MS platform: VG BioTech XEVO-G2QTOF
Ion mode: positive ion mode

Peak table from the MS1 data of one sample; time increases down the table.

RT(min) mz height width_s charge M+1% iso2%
6.76 190.956 1.4e2 7 - - -
6.76 128.949 1.4e2 2 - - -
6.76 171.138 1.2e2 2 - - -
6.76 147.934 1.0e2 3 - - -
6.77 528.193 4.0e2 3 1 34 -
6.77 130.963 1.2e2 2 - - -
6.77 538.191 1.0e2 2 - - -
6.77 579.191 2.7e2 3 - - -
6.77 510.191 2.4e2 2 - - -
6.77 559.261 1.1e2 2 - - -
6.78 537.186 3.4e2 2 - - -
6.78 523.227 1.4e2 2 - - -
6.78 185.154 1.3e2 3 - - -
6.78 197.156 1.4e2 2 - - -
6.78 542.238 1.4e2 4 - - -
6.78 481.219 3.9e2 2 1 31 -
6.78 541.226 2.3e2 1 - - -
6.78 528.224 1.2e2 1 - - -
6.78 102.032 1.2e2 2 - - -
6.78 544.294 2.3e2 4 - - -
6.78 111.523 2.3e2 1 - - -
6.78 355.098 1.4e2 4 - - -
6.79 112.519 1.8e2 3 - - -
6.79 516.264 2.2e2 4 - - -
6.79 559.252 1.2e2 3 - - -
6.79 493.181 2.6e2 3 - - -
6.79 139.989 2.4e2 4 - - -
6.79 421.235 2.2e2 1 - - -
6.79 158.002 1.3e2 6 - - -
6.79 441.295 1.3e2 4 - - -
6.80 188.957 1.6e2 6 - - -
6.80 153.124 1.1e2 7 - - -
6.82 501.184 1.4e2 4 - - -
6.82 521.224 1.2e2 3 - - -
6.83 614.256 3.5e2 3 1 42 -
6.83 491.169 2.5e2 3 - - -
6.83 182.959 1.4e2 5 - - -
6.83 155.106 1.2e2 7 - - -
6.84 501.194 2.8e2 4 - - -
6.84 422.239 2.7e2 3 - - -
6.84 609.164 1.9e2 4 - - -
6.84 171.993 1.3e2 4 - - -
6.85 608.170 2.6e2 5 - - -
6.85 109.100 1.2e2 3 - - -
6.85 603.169 1.6e2 4 - - -
6.86 587.238 2.2e2 5 - - -
6.87 566.221 4.0e2 2 - - -
6.87 142.121 1.1e2 6 - - -
6.87 209.154 1.1e2 3 - - -
6.87 110.020 2.3e2 4 - - -
6.87 102.033 1.2e2 4 - - -
6.87 156.993 1.1e2 2 - - -
6.87 169.975 2.0e2 1 - - -
6.87 584.269 1.5e2 1 - - -
6.88 558.262 1.0e2 2 - - -
6.89 534.227 2.0e2 1 1 41 -
6.89 675.335 1.5e2 1 - - -
6.89 186.982 1.2e2 3 - - -
6.89 295.220 1.8e2 4 - - -
6.89 527.182 1.6e2 1 - - -
6.89 614.267 1.4e2 1 - - -
6.89 632.272 1.3e2 2 - - -
6.89 586.232 2.0e2 2 - - -
6.89 618.310 1.7e2 1 - - -
6.89 169.979 1.5e2 2 - - -
6.89 135.119 1.5e2 2 - - -
6.90 90.507 2.2e2 4 - - -
6.90 190.960 1.2e2 2 - - -
6.90 147.078 1.1e2 2 - - -
6.90 631.274 4.3e2 2 1 33 -
6.90 672.330 1.9e2 2 - - -
6.90 193.155 1.4e2 2 - - -
6.90 441.296 3.2e2 2 - - -
6.90 534.221 3.0e2 2 - - -
6.90 199.134 2.9e2 2 - - -
6.90 668.232 1.6e2 3 - - -
6.90 647.306 1.1e2 1 - - -
6.90 293.214 1.3e2 2 - - -
6.90 673.361 1.1e2 1 - - -
6.91 130.964 2.1e2 2 - - -
6.91 586.293 1.1e2 1 - - -
6.91 141.984 1.1e2 6 - - -
6.91 630.289 4.0e2 2 - - -
6.91 672.349 3.3e2 2 - - -
6.91 423.284 2.7e2 1 - - -
6.91 139.989 2.5e2 1 - - -
6.91 211.172 2.1e2 1 - - -
6.91 405.282 1.8e2 2 - - -
6.91 668.243 1.7e2 3 - - -
6.91 690.351 1.6e2 2 - - -
6.91 293.207 1.3e2 1 - - -
6.91 140.995 1.2e2 1 - - -
6.91 153.132 1.0e2 2 - - -
6.91 441.303 3.7e2 4 1 45 -
6.91 653.335 2.7e2 3 - - -
6.91 163.037 2.4e2 3 - - -
6.91 94.044 1.2e2 1 - - -
6.92 671.350 4.3e2 2 - - -
6.92 211.167 2.4e2 4 - - -
6.92 171.138 2.0e2 3 - - -
6.92 199.131 1.4e2 1 - - -
6.92 535.219 1.4e2 2 - - -
6.92 195.995 1.1e2 2 - - -
6.92 148.061 1.2e2 2 - - -
6.92 149.932 1.1e2 3 - - -
6.93 169.978 2.0e2 3 - - -
6.93 182.984 1.8e2 3 - - -
6.93 175.149 1.4e2 3 - - -
6.93 689.367 2.1e2 2 - - -
6.93 147.117 1.1e2 1 - - -
6.94 158.154 4.0e2 4 - - -
6.94 113.017 1.6e2 1 - - -
6.94 509.187 1.2e2 2 - - -
6.94 565.223 1.1e2 2 - - -
6.94 154.989 1.0e2 3 - - -
6.94 449.109 1.8e2 7 - - -
6.94 147.931 1.6e2 2 - - -
6.95 158.003 1.5e2 1 - - -
6.95 455.286 2.4e2 3 - - -
6.95 301.286 2.2e2 3 - - -
6.96 493.184 1.3e2 3 - - -
6.96 186.979 1.9e2 3 - - -
6.96 141.985 1.1e2 3 - - -
6.96 163.038 3.4e2 6 - - -
6.96 147.115 1.0e2 4 - - -
6.97 543.224 1.6e2 2 - - -
6.97 148.060 1.3e2 4 - - -
6.99 184.986 3.6e2 16 - - -
6.99 153.127 1.9e2 5 - - -
6.99 102.033 1.6e2 4 - - -
6.99 176.090 1.2e2 4 - - -
6.99 156.991 1.2e2 6 - - -
7.00 295.226 1.5e2 5 - - -
7.00 558.249 1.2e2 5 - - -
7.00 186.956 2.1e2 4 - - -
7.00 168.001 1.5e2 4 - - -
7.00 171.995 1.4e2 3 - - -
7.01 90.505 2.9e2 3 - - -
7.01 182.978 1.5e2 2 - - -
7.01 171.148 1.2e2 3 - - -
7.01 195.995 1.1e2 3 - - -
7.01 355.104 1.1e2 4 - - -
7.02 293.208 1.0e2 2 - - -
7.02 449.116 1.9e2 2 - - -
7.02 324.212 1.6e2 2 - - -
7.02 149.933 1.4e2 2 - - -
7.02 183.139 1.1e2 2 - - -
7.02 91.502 1.6e2 5 - - -
7.02 149.929 1.3e2 1 - - -
7.02 586.272 1.1e2 2 - - -
7.03 521.254 2.4e2 1 - - -
7.03 130.009 1.1e2 2 - - -
7.03 423.290 2.9e2 2 - - -
7.03 185.152 1.1e2 1 - - -
7.04 169.977 2.0e2 5 - - -
7.04 522.267 1.7e2 2 - - -
7.04 183.133 1.3e2 1 - - -
7.04 130.966 2.8e2 2 - - -
7.04 111.522 2.5e2 1 - - -
7.04 521.263 2.4e2 2 - - -
7.04 128.951 1.9e2 4 - - -
7.04 522.251 1.2e2 3 - - -
7.04 141.983 1.1e2 2 - - -
7.04 130.050 2.2e2 2 - - -
7.04 186.980 1.5e2 2 - - -
7.05 423.296 2.2e2 1 - - -
7.05 223.990 1.7e2 1 - - -
7.05 406.279 1.3e2 2 - - -
7.05 154.992 1.2e2 2 - - -
7.05 214.088 2.2e2 2 - - -
7.05 158.027 1.8e2 2 - - -
7.05 186.954 1.7e2 1 - - -
7.05 110.020 3.3e2 3 - - -
7.05 253.215 1.1e2 1 - - -
7.05 113.019 1.1e2 3 - - -
7.06 111.519 2.3e2 1 - - -
7.06 423.283 2.1e2 2 - - -
7.06 130.969 1.8e2 3 - - -
7.06 449.109 1.7e2 4 - - -
7.06 149.133 1.4e2 1 - - -
7.06 171.992 1.3e2 6 - - -
7.06 224.165 2.5e2 3 - - -
7.06 90.507 1.5e2 1 - - -
7.06 147.117 1.1e2 2 - - -
7.06 94.046 1.1e2 2 - - -
7.07 423.302 1.5e2 1 - - -
7.07 214.093 2.4e2 1 - - -
7.07 190.957 1.4e2 2 - - -
7.07 158.001 1.3e2 2 - - -
7.07 293.214 1.1e2 2 - - -
7.07 521.253 2.9e2 2 - - -
7.07 549.216 2.1e2 2 - - -
7.07 171.139 1.2e2 2 - - -
7.07 159.965 1.2e2 2 - - -
7.08 153.126 1.7e2 4 - - -
7.08 183.137 1.3e2 2 - - -
7.09 102.033 2.0e2 2 - - -
7.09 163.039 3.3e2 8 - - -
7.09 139.989 1.8e2 3 - - -
7.09 199.987 1.2e2 1 - - -
7.10 223.989 1.5e2 2 - - -
7.10 225.186 1.0e2 2 - - -
7.10 295.228 1.3e2 1 - - -
7.11 224.165 2.4e2 1 - - -
7.11 156.989 1.6e2 2 - - -
7.11 130.051 1.5e2 3 - - -
7.11 186.980 1.1e2 7 - - -
7.11 269.210 1.0e2 1 - - -
7.12 128.950 1.8e2 1 - - -
7.12 148.057 1.3e2 1 - - -
7.12 195.996 1.2e2 2 - - -
7.12 109.100 1.0e2 2 - - -
7.12 110.019 3.6e2 1 - - -
7.12 169.978 2.1e2 5 - - -
7.12 90.505 2.8e2 2 - - -
7.12 255.158 1.4e2 3 - - -
7.12 186.957 1.4e2 2 - - -
7.12 541.201 1.3e2 2 - - -
7.13 190.957 1.7e2 4 - - -
7.14 541.209 2.0e2 2 - - -
7.14 199.167 1.8e2 1 - - -
7.14 182.988 1.6e2 1 - - -
7.14 130.965 1.5e2 4 - - -
7.14 141.983 1.2e2 2 - - -
7.14 211.163 1.2e2 3 - - -
7.14 267.194 1.4e2 2 - - -
7.15 112.518 1.9e2 3 - - -
7.15 590.225 1.4e2 3 - - -
7.15 163.146 1.0e2 4 - - -
7.15 529.194 1.9e2 4 - - -
7.15 255.153 1.2e2 2 - - -
7.18 295.228 1.5e2 3 - - -
7.18 589.207 2.7e2 6 - - -
7.18 188.957 1.6e2 3 - - -
7.18 223.985 1.2e2 4 - - -
7.18 186.952 1.1e2 3 - - -
7.18 199.988 1.0e2 4 - - -
7.19 90.507 1.8e2 2 - - -
7.19 158.004 1.6e2 1 - - -
7.19 156.990 1.4e2 8 - - -
7.19 147.928 1.3e2 3 - - -
7.19 269.209 1.2e2 2 - - -
7.20 224.163 2.1e2 2 - - -
7.20 113.016 1.6e2 3 - - -
7.20 211.169 1.2e2 1 - - -
7.20 167.143 2.3e2 2 - - -
7.20 183.133 1.1e2 2 - - -
7.21 110.021 2.1e2 1 - - -
7.21 165.983 1.3e2 1 - - -
7.21 91.504 1.2e2 2 - - -
7.21 139.985 2.0e2 5 - - -
7.21 171.994 1.1e2 1 - - -
7.21 467.253 2.8e2 3 - - -
7.22 186.954 2.4e2 2 - - -
7.22 171.150 1.8e2 1 - - -
7.23 90.505 2.1e2 2 - - -
7.23 158.001 1.8e2 1 - - -
7.23 449.100 1.7e2 2 - - -
7.23 111.521 2.4e2 2 - - -
7.23 147.930 1.6e2 1 - - -
7.23 182.984 1.3e2 1 - - -
7.23 223.171 1.5e2 1 - - -
7.23 149.932 1.2e2 4 - - -
7.23 185.155 1.2e2 3 - - -
7.24 467.238 4.2e2 4 - - -
7.24 142.120 1.3e2 3 - - -
7.24 523.210 2.2e2 3 - - -
7.24 171.141 1.2e2 6 - - -
7.25 130.050 2.0e2 3 - - -
7.25 111.518 1.5e2 2 - - -
7.25 468.248 1.5e2 2 - - -
7.25 355.102 1.3e2 4 - - -
7.25 149.133 1.3e2 1 - - -
7.26 224.166 3.3e2 3 - - -
7.26 223.987 2.0e2 3 - - -
7.26 182.962 1.5e2 2 - - -
7.26 171.993 1.1e2 5 - - -
7.26 151.038 1.0e2 1 - - -
7.26 130.965 2.0e2 3 - - -
7.26 171.145 1.9e2 1 - - -
7.27 102.033 1.3e2 3 - - -
7.27 153.127 1.9e2 2 - - -
7.27 449.121 1.1e2 2 - - -
7.27 190.950 1.3e2 2 - - -
7.28 169.980 1.8e2 2 - - -
7.28 91.502 1.7e2 1 - - -
7.28 523.204 1.5e2 1 - - -
7.28 112.518 1.2e2 5 - - -
7.28 89.505 1.1e2 3 - - -
7.28 195.993 1.4e2 2 - - -
7.28 130.968 1.1e2 2 - - -
7.28 185.153 1.4e2 5 - - -
7.28 295.225 1.2e2 2 - - -
7.29 184.984 3.5e2 12 - - -
7.29 355.105 1.3e2 2 - - -
7.29 186.982 1.5e2 5 - - -
7.29 112.521 1.2e2 3 - - -
7.30 163.037 3.0e2 3 - - -
7.30 204.139 2.9e2 3 - - -
7.30 110.016 1.3e2 5 - - -
7.30 228.272 1.1e2 3 - - -
7.30 224.162 1.9e2 3 - - -
7.31 199.168 1.9e2 2 - - -
7.31 483.238 1.7e2 2 - - -
7.31 223.987 2.4e2 2 - - -
7.32 537.182 2.0e2 1 - - -
7.32 500.233 1.7e2 4 - - -
7.32 204.135 1.2e2 1 - - -
7.32 141.984 1.1e2 7 - - -
7.32 90.503 1.4e2 1 - - -
7.32 182.986 1.1e2 4 - - -
7.35 163.036 3.2e2 3 - - -
7.36 253.217 2.2e2 4 - - -
7.36 186.955 1.5e2 5 - - -
7.36 295.226 1.3e2 2 - - -
7.36 182.960 1.2e2 3 - - -
7.36 147.931 1.1e2 3 - - -
7.36 90.506 2.6e2 3 - - -
7.37 128.948 1.4e2 5 - - -
7.37 184.989 2.8e2 4 - - -
7.37 171.136 1.1e2 3 - - -
7.37 130.009 1.1e2 1 - - -
7.37 110.019 3.5e2 6 - - -
7.37 130.046 1.5e2 1 - - -
7.37 112.518 1.3e2 2 - - -
7.37 190.963 1.1e2 1 - - -
7.38 449.117 1.7e2 1 - - -
7.38 199.986 1.3e2 5 - - -
7.38 634.304 1.6e2 3 - - -
7.39 113.017 1.8e2 3 - - -
7.39 251.199 1.5e2 3 - - -
7.39 178.988 1.4e2 2 - - -
7.39 182.958 1.2e2 3 - - -
7.39 188.958 1.2e2 2 - - -
7.39 465.241 1.2e2 3 - - -
7.41 176.091 1.2e2 2 - - -
7.42 465.218 1.1e2 2 - - -
7.43 111.520 2.3e2 2 - - -
7.43 169.976 1.8e2 11 - - -
7.43 130.008 1.1e2 6 - - -
7.44 128.951 1.1e2 2 - - -
7.44 178.057 3.6e2 4 - - -
7.44 225.189 1.1e2 5 - - -
7.45 506.198 2.6e2 3 - - -
7.45 223.100 2.1e2 5 - - -
7.46 150.027 2.8e2 5 - - -
7.46 102.034 2.0e2 3 - - -
7.46 130.050 1.5e2 5 - - -
7.46 431.224 1.2e2 6 - - -
7.47 512.297 3.4e2 6 - - -
7.47 484.268 3.1e2 4 - - -
7.47 253.218 1.7e2 4 - - -
7.47 224.161 1.7e2 7 - - -
7.47 181.037 1.4e2 7 - - -
7.47 537.251 4.2e2 5 - - -
7.47 519.248 2.1e2 5 - - -
7.47 186.980 1.8e2 11 - - -
7.48 513.295 2.0e2 5 - - -
7.48 498.282 1.4e2 5 - - -
7.48 223.991 1.2e2 6 - - -
7.51 251.202 1.7e2 4 - - -
7.51 537.243 1.3e2 5 - - -
7.51 195.996 1.1e2 4 - - -
7.52 449.105 1.8e2 6 - - -
7.52 527.187 1.1e2 6 - - -
7.52 130.965 1.8e2 1 - - -
7.52 199.165 1.2e2 5 - - -
7.52 94.045 1.7e2 1 - - -
7.53 450.242 1.6e2 3 - - -
7.53 139.988 2.4e2 7 - - -
7.54 223.995 1.1e2 1 - - -
7.54 91.509 1.0e2 3 - - -
7.54 184.987 3.9e2 4 - - -
7.54 185.152 1.4e2 3 - - -
7.54 188.959 1.6e2 5 - - -
7.54 171.992 1.4e2 2 - - -
7.55 281.244 1.2e2 5 - - -
7.55 449.117 2.1e2 1 - - -
7.56 141.983 1.2e2 2 - - -
7.56 190.959 1.0e2 1 - - -
7.56 131.534 1.2e2 2 - - -
7.57 158.002 1.6e2 1 - - -
7.57 253.215 1.3e2 8 - - -
7.57 90.503 1.4e2 3 - - -
7.57 110.017 1.4e2 2 - - -
7.57 225.185 1.4e2 2 - - -
7.57 199.170 1.2e2 3 - - -
7.57 251.203 1.1e2 3 - - -
7.58 113.021 1.2e2 2 - - -
7.58 154.991 1.1e2 3 - - -
7.58 281.249 1.4e2 3 - - -
7.58 130.966 1.3e2 3 - - -
7.58 163.042 1.9e2 1 - - -
7.59 111.521 2.3e2 4 - - -
7.59 130.049 1.6e2 3 - - -
7.59 199.175 1.1e2 1 - - -
7.60 139.988 2.8e2 3 - - -
7.60 449.105 1.8e2 3 1 41 -
7.60 355.105 1.4e2 2 - - -
7.60 171.151 1.3e2 4 - - -
